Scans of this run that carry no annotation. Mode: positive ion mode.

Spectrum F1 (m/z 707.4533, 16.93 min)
++++ (> 60 %): 339.252
+++ (25–60 %): 321.241, 319.227
++ (5–25 %): 690.468, 689.460, 671.449, 369.228, 351.215, 340.256, 322.253, 320.230, 315.197, 303.231, 285.225
+ (≤ 5 %): 672.462, 387.243, 370.231, 353.235, 341.267, 335.220, 333.206, 304.235, 301.219, 287.202, 267.207, 213.117, 155.108, 123.117

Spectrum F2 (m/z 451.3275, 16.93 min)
++++ (> 60 %): 109.065
+++ (25–60 %): 289.253, 219.171, 127.077, 123.115, 109.101, 95.086, 81.069
++ (5–25 %): 433.332, 407.326, 397.299, 307.260, 272.245, 271.244, 215.178, 203.178, 201.166, 189.163, 187.152, 177.160, 175.148, 173.126, 163.146, 161.132, 159.118, 149.131, 147.118, 137.132, 135.117, 121.099, 119.087, 110.065, 107.085, 105.071, 93.071, 82.070

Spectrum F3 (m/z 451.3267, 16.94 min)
++++ (> 60 %): 109.066
+++ (25–60 %): 271.241, 201.165, 149.131, 135.115, 127.075, 123.117, 121.103, 109.102, 95.084, 81.070
++ (5–25 %): 433.327, 407.349, 307.263, 289.255, 219.173, 215.176, 205.160, 189.164, 187.147, 177.164, 175.148, 163.148, 161.130, 159.116, 147.120, 137.133, 133.100, 122.105, 119.085, 111.113, 110.067, 107.086, 91.055, 83.085, 67.054

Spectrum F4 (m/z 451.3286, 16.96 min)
++++ (> 60 %): 109.065
+++ (25–60 %): 109.100, 81.070
++ (5–25 %): 435.323, 407.328, 307.268, 290.255, 289.253, 272.248, 271.248, 219.173, 215.181, 203.179, 201.163, 189.164, 187.151, 177.164, 175.147, 173.140, 163.151, 161.135, 149.134, 147.117, 135.119, 133.098, 127.074, 123.116, 121.102, 119.087, 110.067, 107.087, 105.071, 97.100, 95.086, 93.070, 79.053

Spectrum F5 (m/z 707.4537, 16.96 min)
++++ (> 60 %): 339.253
+++ (25–60 %): 340.256, 321.243, 319.227
++ (5–25 %): 690.467, 689.460, 671.465, 387.236, 370.229, 369.226, 351.217, 333.205, 322.243, 320.235, 303.233, 285.219, 155.109
+ (≤ 5 %): 691.477, 672.451, 353.234, 341.256, 315.197, 304.234, 301.218, 297.180, 293.173, 275.236, 267.211, 199.128, 181.120

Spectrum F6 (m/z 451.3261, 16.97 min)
++++ (> 60 %): 109.065
+++ (25–60 %): 95.085, 81.072
++ (5–25 %): 433.325, 415.317, 307.312, 307.259, 289.245, 273.217, 271.243, 219.173, 215.181, 205.168, 201.166, 189.167, 187.145, 177.167, 175.145, 173.129, 163.152, 161.134, 149.133, 149.092, 137.143, 135.116, 133.099, 127.077, 123.116, 121.102, 119.085, 110.066, 109.099, 107.087, 93.070, 83.087, 70.082

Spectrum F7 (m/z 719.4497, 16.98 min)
++++ (> 60 %): 339.252
+++ (25–60 %): 340.254
++ (5–25 %): 703.477, 687.485, 363.219, 349.262, 340.321, 323.155, 322.251, 321.241, 319.226, 309.270, 303.231, 229.115, 167.130, 123.113, 109.101
+ (≤ 5 %): 705.469, 685.464, 345.189, 335.345, 308.290, 305.260, 281.122, 234.146

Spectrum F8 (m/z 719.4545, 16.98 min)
++++ (> 60 %): 339.253
+++ (25–60 %): 340.255
++ (5–25 %): 705.466, 363.226, 335.218, 321.243, 319.232, 305.249, 303.232, 299.212
+ (≤ 5 %): 688.531, 687.455, 682.441, 607.369, 449.278, 382.254, 365.218, 364.220, 353.230, 347.223, 345.208, 341.271, 337.236, 322.243, 321.378, 321.312, 318.204, 317.209, 313.171, 304.236, 303.135, 285.219, 177.231, 127.105

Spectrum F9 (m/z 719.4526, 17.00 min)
++++ (> 60 %): 339.253
++ (5–25 %): 363.217, 340.256, 331.202, 321.245, 305.250, 303.228
+ (≤ 5 %): 705.455, 700.547, 687.454, 381.224, 364.240, 353.209, 349.248, 341.268, 333.198, 323.260, 322.251, 319.219, 317.212, 305.222, 304.236, 285.251, 285.178, 267.225, 123.115

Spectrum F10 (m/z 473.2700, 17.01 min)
++++ (> 60 %): 319.225
+++ (25–60 %): 301.217, 239.120, 236.152, 211.134, 169.123, 123.113, 107.088
++ (5–25 %): 456.367, 455.296, 432.176, 320.230, 319.304, 302.220, 289.247, 271.210, 265.223, 261.220, 259.186, 237.170, 227.140, 213.158, 194.134, 193.147, 161.138, 159.110, 149.131, 147.119, 135.114, 133.125, 121.100, 109.101, 97.100, 95.085, 79.055, 67.054

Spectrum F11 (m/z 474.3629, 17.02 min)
++++ (> 60 %): 236.149
+++ (25–60 %): 456.365, 319.226, 211.132, 109.102
++ (5–25 %): 457.377, 437.294, 428.405, 301.222, 289.246, 271.245, 261.186, 239.133, 237.144, 233.181, 231.220, 229.191, 217.155, 206.173, 181.119, 177.163, 175.144, 170.127, 169.119, 161.131, 135.120, 133.101, 127.109, 125.096, 123.119, 123.048, 121.103, 107.054, 95.084, 93.071, 79.071

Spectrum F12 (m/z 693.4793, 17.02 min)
++++ (> 60 %): 339.254
+++ (25–60 %): 355.248, 340.259
++ (5–25 %): 356.249, 355.305, 337.237, 325.267, 321.246, 319.231, 303.232
+ (≤ 5 %): 678.445, 637.420, 475.096, 354.233, 353.226, 341.260, 340.356, 338.244, 335.225, 326.275, 323.256, 322.295, 322.242, 320.218, 319.325, 317.209, 308.358, 305.247, 304.228, 302.209, 301.215, 257.204, 245.203, 221.157, 169.124, 137.133

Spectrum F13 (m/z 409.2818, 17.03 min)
++++ (> 60 %): 303.233
+++ (25–60 %): 304.235, 285.223, 149.130, 123.117, 109.101, 107.086, 95.086
++ (5–25 %): 321.247, 275.240, 267.209, 257.226, 233.155, 221.152, 201.165, 193.156, 187.145, 177.125, 175.147, 173.129, 163.152, 161.136, 159.115, 147.115, 145.104, 137.134, 135.117, 133.102, 121.102, 119.084, 105.069, 93.071, 83.084, 81.070, 79.052, 69.071

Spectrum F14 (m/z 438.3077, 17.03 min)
++++ (> 60 %): 319.227
+++ (25–60 %): 301.215
++ (5–25 %): 421.348, 322.217, 320.234, 315.232, 303.222, 302.222, 285.207, 283.201, 273.228, 265.184, 255.249, 255.208, 241.165, 219.153, 199.147, 189.179, 185.133, 177.138, 174.137, 173.164, 157.100, 153.103, 149.127, 147.115, 145.105, 133.098, 123.116, 123.077, 109.098, 107.087, 99.085, 95.085, 81.074
+ (≤ 5 %): 69.062

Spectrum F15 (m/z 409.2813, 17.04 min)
++++ (> 60 %): 303.233
+++ (25–60 %): 123.118, 121.101, 109.100, 95.086
++ (5–25 %): 321.243, 304.235, 285.223, 275.238, 267.209, 257.221, 247.169, 233.153, 225.161, 221.151, 211.147, 201.165, 193.158, 187.147, 175.148, 173.132, 163.147, 161.131, 159.116, 149.133, 147.117, 145.102, 135.115, 133.102, 123.078, 119.086, 107.085, 105.069, 93.070, 83.085, 81.069

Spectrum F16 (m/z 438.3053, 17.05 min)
++++ (> 60 %): 319.225
+++ (25–60 %): 301.221
++ (5–25 %): 320.228, 302.209, 283.199, 274.233, 273.221, 255.217, 205.152, 199.142, 175.150, 173.149, 147.079, 123.108, 121.098, 109.100, 107.085
+ (≤ 5 %): 404.310, 337.255, 251.155, 245.148, 233.150, 231.138, 217.119, 209.212, 185.137, 177.139, 161.135, 145.106, 135.112, 131.087, 122.113, 119.103, 95.085, 94.070

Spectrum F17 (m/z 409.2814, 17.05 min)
++++ (> 60 %): 303.231
+++ (25–60 %): 123.116, 121.102, 109.102, 95.086
++ (5–25 %): 321.240, 304.237, 285.222, 275.235, 267.207, 257.228, 247.165, 233.154, 221.154, 205.153, 201.162, 187.149, 185.133, 175.147, 173.134, 163.147, 161.132, 159.116, 149.133, 147.119, 145.102, 137.133, 135.117, 133.100, 131.087, 119.085, 107.085, 93.070, 83.085, 81.070, 67.053

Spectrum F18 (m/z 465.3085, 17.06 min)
++++ (> 60 %): 303.231
+++ (25–60 %): 321.246, 304.235, 285.218, 123.114
++ (5–25 %): 340.265, 339.256, 322.245, 275.241, 267.260, 267.212, 257.223, 247.169, 235.172, 233.160, 221.161, 219.140, 193.150, 189.163, 175.148, 163.147, 163.111, 161.131, 159.112, 149.133, 147.116, 145.097, 137.129, 135.120, 127.077, 124.124, 123.077, 121.100, 109.100, 107.087, 95.085

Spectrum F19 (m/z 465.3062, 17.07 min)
++++ (> 60 %): 303.230
+++ (25–60 %): 321.243, 304.238, 285.224, 123.116
++ (5–25 %): 340.254, 339.256, 322.244, 267.211, 257.226, 247.165, 233.163, 221.149, 207.137, 205.153, 201.158, 193.154, 175.146, 173.130, 161.133, 159.113, 149.128, 147.117, 137.130, 127.075, 124.124, 121.098, 109.103, 107.087, 105.066, 95.085, 83.081
+ (≤ 5 %): 275.238, 165.130, 119.085, 93.070

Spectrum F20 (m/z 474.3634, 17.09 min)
++++ (> 60 %): 236.155
+++ (25–60 %): 456.377, 169.125, 95.086
++ (5–25 %): 457.435, 457.363, 455.320, 319.236, 261.169, 239.128, 237.153, 227.159, 215.180, 181.073, 147.144, 138.053, 135.117, 127.108, 123.118, 109.103, 81.067

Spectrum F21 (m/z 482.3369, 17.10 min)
++++ (> 60 %): 339.249, 321.239, 303.234
++ (5–25 %): 340.245, 322.251, 304.238, 291.234, 285.222, 275.232, 267.243, 257.223, 233.166, 229.166, 205.155, 193.122, 175.150, 163.144, 161.128, 153.083, 147.115, 133.097, 131.090, 123.122, 107.085, 95.083, 81.071, 71.062
+ (≤ 5 %): 277.216, 197.129, 177.193, 149.138, 122.106, 109.103

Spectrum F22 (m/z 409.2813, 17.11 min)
++++ (> 60 %): 303.232
+++ (25–60 %): 285.223, 123.117, 109.101, 95.085
++ (5–25 %): 321.244, 304.234, 275.239, 267.210, 257.227, 247.170, 233.155, 221.151, 205.159, 201.163, 193.156, 189.159, 187.147, 175.149, 173.132, 163.148, 161.133, 159.118, 149.131, 147.115, 145.102, 135.116, 133.101, 131.086, 121.103, 119.084, 107.086, 105.072, 93.070, 83.085, 81.070

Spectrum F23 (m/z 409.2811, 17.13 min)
++++ (> 60 %): 303.231
+++ (25–60 %): 285.220, 123.116, 121.102, 109.101, 95.085
++ (5–25 %): 321.245, 304.236, 275.238, 267.209, 257.226, 233.154, 221.156, 205.158, 201.164, 187.148, 175.147, 173.131, 163.149, 161.132, 159.117, 149.132, 147.117, 145.100, 137.132, 135.115, 133.100, 131.085, 119.085, 107.085, 105.070, 93.070, 83.085, 81.070, 69.069, 67.053

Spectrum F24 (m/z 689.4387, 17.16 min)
++++ (> 60 %): 339.249
+++ (25–60 %): 671.446, 353.230, 337.233, 333.204, 321.244, 319.226, 317.211
++ (5–25 %): 673.520, 673.476, 672.448, 654.442, 515.532, 354.236, 351.264, 351.220, 340.265, 338.252, 335.218, 322.252, 320.265, 320.229, 315.197, 307.307, 306.208, 305.254, 303.226, 301.218, 287.207, 285.220, 263.173, 201.136, 199.147, 199.116, 187.157, 149.125

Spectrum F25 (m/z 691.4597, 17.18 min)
++++ (> 60 %): 339.253
+++ (25–60 %): 353.232, 340.255, 319.226, 303.231
++ (5–25 %): 691.464, 673.468, 672.455, 671.450, 657.473, 387.217, 369.211, 355.253, 354.235, 341.258, 338.243, 337.234, 335.219, 333.203, 325.287, 322.247, 321.244, 320.235, 317.214, 307.265, 305.244, 304.240, 124.114
+ (≤ 5 %): 672.543, 656.512, 315.232, 299.192, 285.211, 271.224, 183.148, 121.102

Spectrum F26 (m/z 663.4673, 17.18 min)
++++ (> 60 %): 325.271
++ (5–25 %): 646.471, 645.477, 644.489, 643.525, 626.520, 626.463, 585.441, 339.215, 338.239, 326.280, 325.401, 323.239, 322.233, 321.202, 309.245, 308.282, 307.261, 306.248, 305.251, 303.193, 289.262, 272.233, 199.152, 197.177, 169.124, 105.860
+ (≤ 5 %): 645.591, 484.464, 321.340

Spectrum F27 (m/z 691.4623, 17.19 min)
++++ (> 60 %): 339.253
+++ (25–60 %): 353.231, 340.256
++ (5–25 %): 673.458, 672.444, 671.447, 354.238, 337.235, 335.226, 333.210, 325.273, 322.242, 321.245, 320.235, 319.224, 317.212, 305.238, 304.226, 303.228, 299.209, 257.228, 165.129
+ (≤ 5 %): 675.488, 674.505, 672.531, 355.235, 340.329, 323.256, 318.217, 303.275, 285.222, 285.145, 271.248, 161.131, 137.095, 123.116

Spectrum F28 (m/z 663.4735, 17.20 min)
++++ (> 60 %): 325.275
+++ (25–60 %): 643.502, 339.222, 326.280, 307.266
++ (5–25 %): 663.464, 645.523, 645.454, 644.488, 629.483, 625.481, 609.621, 339.327, 337.260, 323.248, 321.206, 314.285, 308.284, 307.213, 306.248, 305.243, 303.237, 303.198, 291.204, 290.250, 289.250, 271.252, 264.161, 233.181, 231.195, 187.150, 169.120, 151.111, 149.131, 137.134, 121.096

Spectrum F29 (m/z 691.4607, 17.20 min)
++++ (> 60 %): 339.254
+++ (25–60 %): 353.235
++ (5–25 %): 672.448, 671.435, 354.234, 341.259, 340.260, 337.231, 335.220, 325.278, 321.238, 319.226, 317.212, 305.248, 304.229, 303.229, 299.198
+ (≤ 5 %): 675.487, 674.448, 673.458, 657.458, 637.491, 355.235, 338.235, 336.236, 322.248, 320.227, 318.216, 317.269, 301.205, 285.219, 279.152, 197.140, 175.144, 123.114, 107.083

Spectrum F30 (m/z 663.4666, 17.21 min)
++++ (> 60 %): 325.273
+++ (25–60 %): 305.248
++ (5–25 %): 663.475, 646.489, 645.489, 644.610, 644.489, 643.521, 626.514, 625.472, 343.233, 340.258, 340.207, 339.255, 339.212, 337.295, 326.273, 325.386, 321.271, 321.232, 321.195, 313.288, 307.253, 306.245, 303.198, 301.242, 289.255, 285.183, 264.153, 247.185, 175.145, 169.126, 155.127, 151.131, 123.137, 121.098

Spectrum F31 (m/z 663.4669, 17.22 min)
++++ (> 60 %): 325.272
+++ (25–60 %): 307.256, 305.243
++ (5–25 %): 645.479, 644.499, 643.499, 628.481, 627.553, 626.469, 625.486, 591.432, 357.218, 341.263, 339.218, 337.286, 337.233, 326.272, 321.205, 319.211, 313.258, 309.188, 308.257, 306.254, 303.185, 289.254, 283.220, 271.314, 271.239, 228.151, 199.104, 127.112, 93.080

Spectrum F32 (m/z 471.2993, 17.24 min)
++++ (> 60 %): 147.045
++ (5–25 %): 407.327, 320.221, 319.234, 301.219, 289.256, 245.174, 219.170, 201.157, 193.157, 191.133, 177.163, 175.149, 165.048, 163.146, 148.047, 145.098, 109.102, 107.086, 97.099, 95.083
+ (≤ 5 %): 408.327, 317.227, 307.269, 283.195, 259.240, 255.213, 215.175, 159.110, 137.130, 135.116, 133.097, 123.115, 121.102, 93.071, 81.067

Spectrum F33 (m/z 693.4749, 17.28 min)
++++ (> 60 %): 339.253
++ (5–25 %): 355.248, 353.230, 340.255, 337.230, 321.237, 305.248, 303.232
+ (≤ 5 %): 341.262, 335.221, 322.247, 306.249, 199.129

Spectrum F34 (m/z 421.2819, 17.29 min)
++++ (> 60 %): 319.229, 301.215
+++ (25–60 %): 95.086
++ (5–25 %): 320.230, 302.228, 284.208, 283.198, 274.222, 273.226, 265.200, 255.210, 241.169, 203.142, 200.148, 199.152, 173.129, 163.150, 161.134, 159.116, 157.101, 149.133, 147.116, 145.101, 135.115, 133.101, 129.056, 123.115, 123.080, 121.101, 109.102, 107.084, 93.075, 83.085, 83.047, 81.071, 69.033

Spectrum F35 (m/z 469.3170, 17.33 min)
++++ (> 60 %): 147.044
++ (5–25 %): 423.318, 217.156, 189.166, 165.054, 148.048, 123.116, 109.100, 95.085
+ (≤ 5 %): 435.314, 424.333, 407.332, 405.313, 307.257, 289.252, 271.242, 245.150, 235.171, 233.156, 207.175, 205.182, 205.157, 201.167, 191.179, 173.129, 163.150, 161.133, 159.116, 151.144, 149.131, 147.118, 121.104, 119.090, 119.049, 107.089, 81.071

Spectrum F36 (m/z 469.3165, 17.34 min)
++++ (> 60 %): 147.044
+++ (25–60 %): 423.325
++ (5–25 %): 424.325, 235.168, 233.155, 217.155, 205.156, 189.168, 175.151, 165.057, 163.150, 148.046, 147.119, 123.116, 95.086
+ (≤ 5 %): 451.331, 435.303, 425.336, 405.317, 317.210, 307.261, 289.255, 271.213, 234.163, 219.173, 177.159, 173.128, 161.133, 149.137, 135.116, 133.103, 121.100, 109.105, 107.082, 93.070, 81.071

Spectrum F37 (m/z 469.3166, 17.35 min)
++++ (> 60 %): 423.324, 147.044
+++ (25–60 %): 424.326, 235.173, 233.155, 217.157, 189.165
++ (5–25 %): 451.320, 405.317, 317.212, 307.267, 271.204, 236.169, 234.161, 218.163, 207.172, 205.156, 191.139, 190.171, 187.148, 177.126, 176.148, 175.149, 165.054, 163.146, 161.133, 159.114, 148.046, 147.115, 135.113, 133.104, 123.076, 121.103, 119.087, 109.104, 95.084

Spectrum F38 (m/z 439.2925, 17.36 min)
++++ (> 60 %): 319.224
+++ (25–60 %): 301.214
++ (5–25 %): 337.229, 320.231, 302.218, 290.220, 283.200, 273.219, 259.223, 255.208, 245.151, 239.121, 231.140, 227.134, 211.134, 199.150, 187.144, 179.104, 169.125, 165.124, 161.092, 157.095, 151.137, 147.064, 129.056, 127.109, 123.115, 109.104, 109.064, 107.088, 95.110, 95.085, 91.054

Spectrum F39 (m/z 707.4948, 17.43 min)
++++ (> 60 %): 339.254
+++ (25–60 %): 689.504, 337.232
++ (5–25 %): 692.528, 690.498, 674.526, 673.466, 671.457, 483.212, 369.219, 367.230, 355.245, 354.296, 353.233, 350.236, 349.229, 341.313, 341.264, 340.256, 338.243, 335.218, 333.215, 326.273, 325.278, 323.259, 321.237, 319.267, 319.225, 317.219, 307.229, 306.253, 305.244, 303.222, 239.172, 193.138, 127.116

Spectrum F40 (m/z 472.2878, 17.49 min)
++++ (> 60 %): 470.333
+++ (25–60 %): 319.227, 147.044
++ (5–25 %): 425.337, 424.342, 320.232, 301.220, 283.200, 273.224, 205.159, 148.045, 123.124, 109.100, 95.088, 81.072
+ (≤ 5 %): 426.341, 407.326, 303.226, 302.216, 271.235, 236.173, 233.151, 215.145, 202.167, 176.154, 173.136, 163.151, 161.130, 159.117, 149.132, 147.094, 135.118, 133.102, 119.085, 107.085, 83.084

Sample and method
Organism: Eremophila gilesii
Acquired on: micrOTOF-Q II
Preparation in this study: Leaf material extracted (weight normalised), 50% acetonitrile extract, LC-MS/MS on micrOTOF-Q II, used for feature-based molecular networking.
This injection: material: leaf extract; phylogenetic clade: h12; setting: eremean
Title: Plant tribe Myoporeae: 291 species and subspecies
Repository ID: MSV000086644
